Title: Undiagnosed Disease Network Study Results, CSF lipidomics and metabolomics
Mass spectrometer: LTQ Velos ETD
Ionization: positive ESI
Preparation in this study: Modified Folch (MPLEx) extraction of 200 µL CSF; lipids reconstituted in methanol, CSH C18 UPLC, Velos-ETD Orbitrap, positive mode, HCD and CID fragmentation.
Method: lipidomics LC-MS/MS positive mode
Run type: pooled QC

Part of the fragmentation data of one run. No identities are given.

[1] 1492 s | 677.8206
341.285 49
642.841 100
659.643 20
660.692 30
661.418 25

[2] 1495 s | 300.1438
171.173 10
173.216 13
199.154 23
202.774 28
217.234 12
241.010 11
268.298 12
271.182 16
282.228 100
283.290 94

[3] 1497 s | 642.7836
138.153 17
154.166 23
155.197 8
249.260 15
250.247 11
267.244 100
268.283 54
324.272 7
625.484 16
626.441 6

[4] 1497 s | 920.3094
147.066 21
149.045 37
207.032 33
221.084 100
225.043 45
239.095 20
281.051 45
295.103 17
299.062 19
355.070 9

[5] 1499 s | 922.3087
147.065 24
149.045 42
207.032 33
221.084 100
222.084 23
223.081 17
225.043 45
239.095 21
281.051 37
299.061 17

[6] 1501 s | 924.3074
147.065 29
149.045 44
207.032 33
221.084 100
222.085 39
223.081 44
225.043 46
281.051 33
282.052 21
283.048 29

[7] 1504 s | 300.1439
167.950 6
189.107 26
190.202 24
227.878 7
240.958 38
244.080 28
252.228 14
259.233 20
282.217 100
283.196 87

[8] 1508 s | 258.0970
106.118 14
187.010 11
189.955 14
197.886 29
199.846 24
201.140 14
222.060 19
230.260 21
240.205 100
241.224 53

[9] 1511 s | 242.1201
107.124 11
156.123 8
165.134 11
182.001 100
183.083 46
184.173 18
196.093 27
200.115 23
224.253 53
225.232 27

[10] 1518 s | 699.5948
269.332 5
357.262 52
375.260 16
413.504 6
429.272 100
442.386 4
681.503 58

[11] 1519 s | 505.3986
253.058 100
268.976 16
444.384 11
446.486 12
447.111 21
463.259 13
469.695 13
487.386 55
488.309 26
497.462 45

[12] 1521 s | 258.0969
131.162 13
141.127 21
155.044 20
198.777 100
200.029 16
216.179 18
230.280 27
239.268 50
240.143 98
241.301 55

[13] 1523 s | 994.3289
147.066 22
149.045 40
207.032 37
221.084 100
222.085 26
225.043 52
239.095 22
281.051 47
282.051 16
299.062 19

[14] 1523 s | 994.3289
147.066 20
149.045 34
207.033 34
221.085 100
225.043 48
239.095 20
281.051 48
295.103 18
299.062 20
355.070 11

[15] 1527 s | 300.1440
109.040 16
186.213 12
240.167 72
268.290 14
282.155 100
283.119 97
283.750 24

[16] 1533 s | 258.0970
90.124 46
109.150 24
165.159 21
198.066 60
201.093 20
216.214 42
225.196 15
230.186 16
239.238 25
240.246 100

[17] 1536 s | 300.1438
111.040 42
148.125 12
225.269 24
237.977 33
240.047 42
242.234 24
247.172 17
264.933 25
282.183 85
283.040 100

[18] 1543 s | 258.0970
182.152 13
198.189 52
199.206 28
216.149 13
222.154 18
223.193 15
229.271 26
239.157 27
240.201 100
241.151 94

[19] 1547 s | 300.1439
168.104 14
243.941 17
244.925 22
254.165 16
255.045 21
256.152 14
258.188 47
271.236 23
272.027 38
282.167 100

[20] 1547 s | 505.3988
253.018 100
283.084 18
364.175 11
445.209 16
446.427 12
447.357 29
469.310 10
487.366 42
488.372 24
496.979 89

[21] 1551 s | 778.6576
171.120 5
184.073 100
459.300 51

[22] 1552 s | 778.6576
459.257 16
731.622 6
742.659 5
743.595 100
760.627 13
761.575 27

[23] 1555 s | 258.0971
160.185 19
183.228 18
197.962 19
199.994 28
200.923 17
217.081 25
220.103 12
230.081 32
240.162 88
241.170 100

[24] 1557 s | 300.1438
168.108 42
193.119 19
203.034 20
240.073 49
241.171 25
245.048 48
263.990 11
282.299 73
283.197 100
283.949 13

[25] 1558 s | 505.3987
253.006 100
269.043 14
445.183 13
447.198 12
463.488 13
469.377 12
487.486 42
488.489 24
497.003 45
505.398 97

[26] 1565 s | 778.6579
731.710 4
742.996 13
743.674 100
760.648 14
761.600 27

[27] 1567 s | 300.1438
99.129 4
123.125 7
169.198 9
192.061 13
240.062 9
241.296 8
242.010 11
258.090 8
282.289 100

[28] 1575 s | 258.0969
149.097 14
191.138 14
198.057 30
198.978 21
199.915 30
213.210 18
216.270 13
239.181 19
240.192 100
241.134 56

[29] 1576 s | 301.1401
159.164 12
227.109 5
240.238 100
241.079 14
245.301 5
260.922 4
284.039 5

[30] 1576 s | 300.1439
106.089 8
123.166 7
156.157 14
211.081 22
239.899 14
241.277 19
242.273 38
264.950 11
282.198 100
283.331 55

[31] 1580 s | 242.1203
100.079 10
101.087 7
182.146 100
183.155 28
184.220 8
196.174 19
200.133 31
206.193 12
224.181 41
225.182 15

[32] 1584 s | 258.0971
155.162 14
176.079 13
198.188 51
199.065 18
209.243 16
213.149 14
215.971 14
230.215 45
240.043 100
241.167 75

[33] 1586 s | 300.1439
102.097 7
198.200 9
199.012 17
205.072 12
212.268 15
219.199 8
229.166 9
241.990 6
282.288 100
283.095 100

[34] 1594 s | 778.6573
731.536 5
743.538 100
760.629 13
761.565 28

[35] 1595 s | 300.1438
106.036 30
151.985 16
206.097 28
240.156 25
243.175 23
246.311 14
254.212 16
258.222 22
282.312 100
283.310 29

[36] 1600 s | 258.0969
170.195 18
183.074 30
198.116 46
199.013 20
199.868 19
201.017 35
212.232 25
230.162 20
240.114 100
241.136 79

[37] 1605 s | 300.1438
104.003 15
168.013 13
184.101 13
189.064 10
199.152 13
238.920 14
240.105 33
243.257 27
282.288 100
283.131 67

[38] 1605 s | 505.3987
252.984 100
266.961 11
445.430 8
446.479 15
447.234 8
463.147 13
469.505 7
487.452 44
488.424 16
496.707 26

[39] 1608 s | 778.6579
171.120 6
184.073 100

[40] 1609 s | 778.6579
731.578 5
743.528 100
760.747 13
761.562 25

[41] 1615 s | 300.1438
106.120 31
129.171 16
171.082 22
199.116 15
211.141 17
245.025 21
254.248 49
261.744 41
282.220 100
283.201 93

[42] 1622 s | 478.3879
406.054 7
418.384 15
419.256 17
420.466 14
433.269 14
443.351 10
446.265 8
447.330 100
460.329 45
461.363 44

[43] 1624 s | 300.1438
171.104 25
178.844 24
180.025 15
199.964 36
229.123 30
240.093 100
243.294 15
258.302 58
264.200 25
282.201 67

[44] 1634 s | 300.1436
185.235 8
194.959 28
212.194 17
230.285 7
240.069 41
258.188 9
260.132 7
266.197 7
282.213 100
283.137 79

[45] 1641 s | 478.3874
168.078 9
410.096 12
418.256 22
420.383 9
421.225 9
433.347 11
447.257 100
460.214 89
461.274 56
469.096 13

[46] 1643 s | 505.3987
252.967 100
254.025 13
269.051 15
309.212 7
365.119 8
445.165 9
470.203 8
487.475 27
488.366 18
496.910 39

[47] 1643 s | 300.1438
172.833 22
221.199 17
239.300 22
240.302 37
241.073 27
244.281 17
245.188 23
264.197 18
282.184 93
283.353 100

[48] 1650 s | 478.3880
418.315 27
419.096 10
420.354 23
433.363 17
443.277 13
446.426 12
447.331 100
460.317 65
461.323 59
462.345 11

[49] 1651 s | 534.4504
186.002 24
256.210 16
280.859 13
281.969 13
476.389 14
498.208 13
515.664 15
516.420 39
517.309 43
534.450 100

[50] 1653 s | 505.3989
253.029 100
267.047 10
268.897 6
445.320 10
449.290 8
469.214 7
487.418 42
488.503 16
496.206 6
497.128 16

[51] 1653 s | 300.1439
110.114 7
168.197 6
202.105 6
210.028 6
217.119 7
241.033 11
245.244 7
283.051 100

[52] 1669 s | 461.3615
85.088 35
99.073 42
113.072 7
141.097 75
148.961 11
155.117 63
289.048 100
303.055 79
307.154 35
321.124 31

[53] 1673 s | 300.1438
128.161 21
226.283 20
238.246 19
240.187 57
254.105 17
256.961 18
281.281 33
282.158 78
283.230 100
283.939 16

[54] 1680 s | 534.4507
186.147 23
263.215 16
281.003 32
282.082 32
474.261 22
499.566 22
500.568 16
516.310 72
517.272 100
525.368 17

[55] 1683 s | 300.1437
167.932 12
182.204 15
192.211 43
194.113 15
240.259 63
240.960 17
243.211 18
256.296 17
282.238 100
283.272 35

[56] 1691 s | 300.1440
153.113 10
176.214 12
206.221 7
229.137 15
242.181 15
252.939 9
254.015 9
264.098 8
282.179 100
283.107 66

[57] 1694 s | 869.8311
95.085 9
97.101 5
135.117 5
251.236 6
264.268 10
582.550 100
583.555 65
584.565 40
585.569 20

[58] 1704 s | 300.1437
124.122 17
202.143 8
222.082 9
225.102 12
240.140 21
240.882 40
245.277 24
255.301 14
282.024 14
283.089 100

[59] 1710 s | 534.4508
186.119 42
449.273 16
474.251 24
475.300 20
476.250 31
487.445 17
499.303 26
516.363 85
517.467 100
525.451 51

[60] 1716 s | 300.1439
168.168 12
180.155 16
226.124 16
232.139 19
241.106 30
243.173 27
244.870 26
271.309 11
282.060 40
283.189 100

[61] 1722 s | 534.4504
186.009 10
256.315 11
474.204 10
477.270 10
490.134 10
516.556 40
517.375 42
525.314 11
526.001 10
534.458 100

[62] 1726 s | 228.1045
168.177 33
169.126 22
170.024 66
175.179 18
180.234 9
183.188 11
186.935 68
188.022 11
210.088 51
211.176 100

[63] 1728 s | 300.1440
171.115 7
201.209 6
206.064 18
241.122 29
245.021 5
254.253 6
268.325 7
282.291 100
283.226 89

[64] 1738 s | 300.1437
137.003 29
177.231 47
179.098 54
215.099 27
240.167 24
243.289 48
244.227 69
245.150 58
282.143 100
283.161 86

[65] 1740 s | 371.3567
135.117 1
136.120 1
148.120 1
161.132 1
162.136 1
216.183 1
244.214 1
258.227 1
260.245 1
371.358 100

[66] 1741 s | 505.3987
252.998 38
267.018 21
320.977 17
437.094 24
445.143 27
447.152 32
487.347 100
488.363 41
496.827 77
497.461 44

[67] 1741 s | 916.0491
95.085 9
109.101 8
123.117 5
239.237 8
267.268 6
579.534 74
580.539 7
613.746 5
614.754 100
642.786 93

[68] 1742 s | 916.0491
579.536 59
580.515 7
613.992 9
614.776 95
641.981 8
642.789 100

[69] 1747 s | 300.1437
188.133 8
202.098 35
229.189 16
240.177 57
242.218 26
245.220 58
254.033 47
258.083 32
282.247 100
283.289 63

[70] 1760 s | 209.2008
139.080 20
149.005 100
153.154 6
166.979 54
190.099 5
191.009 86

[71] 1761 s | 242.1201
156.159 8
182.126 100
183.142 26
196.222 12
198.104 5
200.182 34
214.022 11
224.207 29
225.207 13

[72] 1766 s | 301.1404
171.149 37
230.091 21
241.084 100
245.137 84
254.284 22
255.159 24
259.222 43
269.295 37
283.230 31
287.197 27

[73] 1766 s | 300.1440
168.204 21
213.154 17
226.216 14
240.077 65
240.915 27
245.061 40
254.082 12
272.181 20
282.328 100
283.273 68

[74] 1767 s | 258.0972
90.128 52
148.084 26
168.043 24
183.136 31
187.233 20
198.121 24
201.141 29
213.224 16
240.139 100
241.204 90

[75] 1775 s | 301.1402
137.021 6
172.222 8
189.047 4
240.220 100
241.060 9
245.136 35
257.147 7
264.995 9
299.285 8

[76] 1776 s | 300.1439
170.895 14
186.213 12
225.950 19
239.905 28
245.120 26
246.216 19
258.036 19
268.124 6
282.244 28
283.189 100

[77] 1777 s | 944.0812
607.551 31
642.068 11
642.767 100

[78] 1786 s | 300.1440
123.152 20
168.151 14
195.118 32
217.208 16
240.079 57
241.207 19
256.256 15
282.247 70
283.258 100

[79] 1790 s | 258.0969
110.048 10
126.946 11
155.124 10
198.195 66
199.046 28
200.124 42
201.190 18
215.176 15
240.209 100
241.044 52

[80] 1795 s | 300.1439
98.132 24
140.901 25
207.146 27
239.941 15
241.126 41
241.863 12
245.203 52
260.149 40
282.266 85
283.079 100

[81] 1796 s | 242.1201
101.133 7
165.071 13
182.072 100
183.230 35
196.066 23
200.137 33
214.171 7
223.143 9
224.123 46
225.121 19

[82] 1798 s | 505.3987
253.101 20
387.107 14
389.088 9
445.275 23
447.247 10
487.485 21
488.309 22
496.706 43
497.387 17
505.400 100

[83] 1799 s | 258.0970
71.953 12
141.090 14
198.125 42
199.021 46
202.185 11
221.979 15
226.117 14
230.270 18
240.184 62
241.158 100

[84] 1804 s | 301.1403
223.083 4
240.295 100
241.131 22
245.065 33
259.225 7
284.197 19

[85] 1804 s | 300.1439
88.074 30
153.080 20
240.175 53
242.231 9
243.130 22
244.996 35
247.234 11
258.087 8
282.159 100
283.294 40

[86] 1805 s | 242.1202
139.962 6
146.118 6
156.195 11
165.169 7
182.131 100
183.070 30
196.200 19
200.093 27
224.046 62
225.108 13

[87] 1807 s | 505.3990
253.017 41
387.263 29
445.375 26
446.276 22
447.286 29
469.228 21
487.459 83
488.434 35
496.769 100
497.731 23

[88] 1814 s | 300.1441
108.137 65
167.975 43
188.871 94
214.959 36
240.039 100
270.109 58
272.135 35

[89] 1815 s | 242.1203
100.099 12
156.182 18
170.121 17
182.131 100
183.133 33
184.208 10
196.202 18
200.141 46
224.120 36
225.110 14

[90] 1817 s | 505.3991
253.052 45
269.143 19
387.191 31
437.222 18
445.335 25
447.278 23
469.114 25
487.493 50
488.343 40
497.183 100

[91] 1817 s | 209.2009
100.092 9
139.080 24
149.012 100
153.117 4
167.026 61
182.216 24
190.992 96

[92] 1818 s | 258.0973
90.078 54
155.175 17
183.238 22
198.046 56
199.016 47
199.813 30
214.109 26
216.102 14
240.117 79
241.238 100

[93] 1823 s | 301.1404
127.099 13
137.172 8
171.196 6
240.156 100
240.923 10
245.089 7
257.262 9
265.261 11
273.035 6
283.187 18

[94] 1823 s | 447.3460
85.114 35
86.095 11
99.110 24
141.111 94
142.113 53
149.058 9
289.095 60
290.137 100
307.170 21
308.181 33

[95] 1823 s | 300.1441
130.110 25
189.156 8
214.802 16
240.030 27
241.191 18
244.138 16
245.127 29
265.243 26
282.348 11
283.242 100

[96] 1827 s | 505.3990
253.140 22
269.008 16
445.301 25
447.386 50
469.214 28
486.115 13
487.494 100
488.506 55
495.821 18
497.104 96

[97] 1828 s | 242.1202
125.140 11
126.080 10
155.993 19
181.225 9
182.037 100
183.159 42
196.171 10
199.965 33
224.279 26
225.243 11

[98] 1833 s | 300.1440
160.123 9
171.142 5
180.137 16
193.120 9
227.064 6
238.259 13
245.112 31
282.124 11
283.058 22
300.143 100

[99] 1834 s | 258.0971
183.179 36
184.220 14
198.065 25
199.930 23
201.106 27
202.069 19
223.191 17
239.073 16
240.180 100
241.153 69

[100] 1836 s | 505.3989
253.024 42
384.927 21
445.336 28
447.205 46
463.204 30
469.934 21
487.324 100
488.407 51
496.796 72
497.470 37

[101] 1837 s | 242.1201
101.130 8
165.081 15
182.020 100
183.114 34
183.959 11
196.246 20
200.024 38
200.775 7
224.187 48
225.210 43

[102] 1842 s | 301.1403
201.055 7
206.056 6
217.254 8
240.255 100
241.065 10
245.151 15
258.075 5
269.062 7
283.200 20

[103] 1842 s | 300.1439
210.089 12
230.168 7
240.156 48
283.226 100

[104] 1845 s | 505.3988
253.062 37
387.173 20
389.152 23
445.093 52
447.277 38
469.336 22
487.232 82
488.386 90
496.802 100
497.437 31

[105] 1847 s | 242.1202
86.082 7
128.158 8
169.094 13
182.042 100
183.165 30
184.229 6
200.093 31
223.121 6
224.198 44
225.119 9

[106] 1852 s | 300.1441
174.079 29
202.069 16
211.088 11
217.154 8
232.104 13
240.041 32
242.173 17
258.089 8
282.218 100
283.217 25

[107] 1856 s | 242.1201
156.132 13
165.130 7
182.053 100
183.072 20
196.204 19
199.183 7
200.229 13
214.170 9
224.177 25
225.096 11

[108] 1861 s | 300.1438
110.135 23
205.863 25
227.160 20
242.099 81
245.032 100
265.267 31
269.109 55
282.242 48
283.167 51
292.273 66

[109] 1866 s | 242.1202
156.197 10
164.187 8
169.219 11
182.156 100
183.138 16
184.213 20
197.211 9
200.151 34
224.226 47
225.220 21

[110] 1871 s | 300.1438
110.137 13
190.151 11
198.049 29
240.144 16
245.126 26
250.273 18
282.232 100
283.077 60
283.830 21
291.288 20

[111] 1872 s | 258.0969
86.119 17
88.102 17
186.055 22
198.175 28
199.036 29
200.848 16
212.220 16
216.033 23
240.226 100
241.138 89

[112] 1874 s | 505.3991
253.093 19
387.200 44
389.188 18
445.300 37
447.284 27
463.273 23
487.337 49
488.379 34
496.701 100
497.404 66

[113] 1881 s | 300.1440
152.025 25
167.076 5
170.983 10
206.208 6
239.738 32
242.860 4
245.020 18
282.155 41
283.309 24
300.146 100

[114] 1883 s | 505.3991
252.979 69
388.202 23
445.207 39
446.002 25
447.066 49
448.105 21
469.500 27
487.412 88
488.391 44
496.923 100

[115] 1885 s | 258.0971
89.997 18
159.138 6
198.139 44
199.062 20
200.006 10
216.187 24
222.018 9
239.169 15
240.145 100
241.178 61

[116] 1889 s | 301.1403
81.066 21
106.009 37
201.000 19
240.215 100
245.213 41
255.938 10
259.221 20
284.151 19

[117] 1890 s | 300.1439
96.996 9
170.175 14
241.156 14
245.092 55
258.244 17
269.234 12
282.169 100
283.203 90

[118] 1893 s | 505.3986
253.091 26
387.021 16
388.904 21
445.224 19
447.305 33
470.056 13
487.385 65
488.415 29
497.042 85
505.397 100
